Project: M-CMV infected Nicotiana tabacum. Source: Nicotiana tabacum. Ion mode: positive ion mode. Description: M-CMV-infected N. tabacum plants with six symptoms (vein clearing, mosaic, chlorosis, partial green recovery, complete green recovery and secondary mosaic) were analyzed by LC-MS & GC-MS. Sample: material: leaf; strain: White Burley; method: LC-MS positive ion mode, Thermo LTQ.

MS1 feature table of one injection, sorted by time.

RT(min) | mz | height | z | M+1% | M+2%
6.09 | 909.8 | 4.5e4 | - | - | -
6.09 | 615.7 | 3.2e4 | - | - | -
6.09 | 888.8 | 3.1e4 | - | - | -
6.09 | 939.1 | 2.9e4 | - | - | -
6.09 | 210.2 | 2.9e4 | - | - | -
6.09 | 863.9 | 2.7e4 | - | - | -
6.09 | 906.6 | 2.6e4 | - | - | -
6.09 | 721.8 | 2.6e4 | - | - | -
6.09 | 923.8 | 2.5e4 | 1 | 86 | -
6.09 | 683.7 | 2.4e4 | - | - | -
6.09 | 844.8 | 2.4e4 | 1 | 83 | -
6.09 | 883.8 | 2.3e4 | 1 | 67 | -
6.09 | 946.6 | 2.2e4 | - | - | -
6.09 | 931.8 | 2.2e4 | - | - | -
6.09 | 756.7 | 2.1e4 | - | - | -
6.09 | 897.8 | 2.1e4 | - | - | -
6.09 | 607.7 | 1.7e4 | - | - | -
6.09 | 192.3 | 1.5e4 | - | - | -
6.10 | 633.7 | 6.4e4 | - | - | -
6.10 | 955.9 | 5.4e4 | 1 | 57 | -
6.10 | 890.5 | 5.1e4 | - | - | -
6.10 | 552.6 | 3.8e4 | - | - | -
6.10 | 532.4 | 3.4e4 | 1 | 33 | -
6.10 | 882.4 | 2.5e4 | - | - | -
6.10 | 546.3 | 2.4e4 | - | - | -
6.10 | 538.7 | 2.2e4 | - | - | -
6.10 | 945.0 | 2.1e4 | - | - | -
6.10 | 728.7 | 2.0e4 | - | - | -
6.10 | 748.8 | 1.8e4 | - | - | -
6.10 | 657.5 | 1.8e4 | - | - | -
6.10 | 903.8 | 4.7e4 | - | - | -
6.10 | 409.2 | 4.7e4 | - | - | -
6.10 | 880.3 | 3.7e4 | - | - | -
6.10 | 824.0 | 3.0e4 | - | - | -
6.10 | 426.2 | 3.0e4 | 1 | 44 | -
6.10 | 573.5 | 2.0e4 | - | - | -
6.10 | 869.9 | 2.0e4 | - | - | -
6.10 | 981.9 | 1.7e4 | - | - | -
6.10 | 629.9 | 1.7e4 | - | - | -
6.11 | 825.8 | 8.2e4 | - | - | -
6.11 | 265.1 | 5.8e4 | 1 | 27 | -
6.11 | 454.1 | 4.5e4 | - | - | -
6.11 | 185.1 | 4.5e4 | - | - | -
6.11 | 408.4 | 4.2e4 | - | - | -
6.11 | 619.6 | 3.9e4 | - | - | -
6.11 | 617.8 | 3.4e4 | - | - | -
6.11 | 696.1 | 3.4e4 | - | - | -
6.11 | 857.7 | 3.0e4 | - | - | -
6.11 | 712.3 | 2.6e4 | - | - | -
6.11 | 862.0 | 2.5e4 | - | - | -
6.11 | 873.8 | 2.2e4 | 1 | 77 | -
6.11 | 459.5 | 2.2e4 | - | - | -
6.11 | 913.8 | 2.0e4 | - | - | -
6.11 | 950.1 | 1.9e4 | 1 | 69 | -
6.11 | 834.1 | 1.9e4 | - | - | -
6.11 | 928.3 | 1.8e4 | - | - | -
6.11 | 995.0 | 1.7e4 | - | - | -
6.11 | 781.8 | 1.6e4 | - | - | -
6.12 | 409.9 | 7.8e4 | - | - | -
6.12 | 621.7 | 4.0e4 | - | - | -
6.12 | 297.4 | 4.0e4 | - | - | -
6.12 | 855.1 | 3.5e4 | - | - | -
6.12 | 680.6 | 2.9e4 | - | - | -
6.12 | 620.7 | 2.8e4 | - | - | -
6.12 | 624.1 | 2.7e4 | - | - | -
6.12 | 468.1 | 2.4e4 | - | - | -
6.12 | 479.6 | 2.3e4 | - | - | -
6.12 | 367.5 | 2.2e4 | - | - | -
6.12 | 603.7 | 2.2e4 | - | - | -
6.12 | 153.1 | 1.7e4 | - | - | -
6.12 | 601.9 | 1.7e4 | - | - | -
6.12 | 978.1 | 1.7e4 | - | - | -
6.12 | 729.6 | 1.6e4 | - | - | -
6.13 | 828.0 | 6.0e4 | - | - | -
6.13 | 696.8 | 4.2e4 | - | - | -
6.13 | 433.5 | 2.2e4 | - | - | -
6.13 | 298.4 | 1.7e4 | - | - | -
6.14 | 416.7 | 2.3e4 | - | - | -
6.14 | 584.5 | 1.5e4 | - | - | -
6.14 | 312.7 | 1.4e4 | - | - | -
6.15 | 795.7 | 4.8e4 | - | - | -
6.15 | 649.7 | 1.9e4 | - | - | -
6.15 | 675.7 | 1.6e4 | - | - | -
6.15 | 622.0 | 1.6e4 | - | - | -
6.15 | 612.4 | 7.9e4 | - | - | -
6.15 | 716.5 | 7.7e4 | 1 | 45 | -
6.15 | 795.9 | 4.1e4 | - | - | -
6.15 | 855.8 | 3.6e4 | - | - | -
6.15 | 981.3 | 3.4e4 | 1 | 80 | -
6.15 | 909.3 | 3.3e4 | - | - | -
6.15 | 518.5 | 3.2e4 | - | - | -
6.15 | 741.8 | 3.2e4 | - | - | -
6.15 | 878.8 | 3.1e4 | - | - | -
6.15 | 722.7 | 2.8e4 | 1 | 35 | -
6.15 | 914.8 | 2.5e4 | - | - | -
6.15 | 683.5 | 2.1e4 | - | - | -
6.15 | 642.6 | 2.1e4 | - | - | -
6.15 | 698.0 | 2.0e4 | - | - | -
6.15 | 658.5 | 1.9e4 | - | - | -
6.15 | 637.5 | 1.9e4 | - | - | -
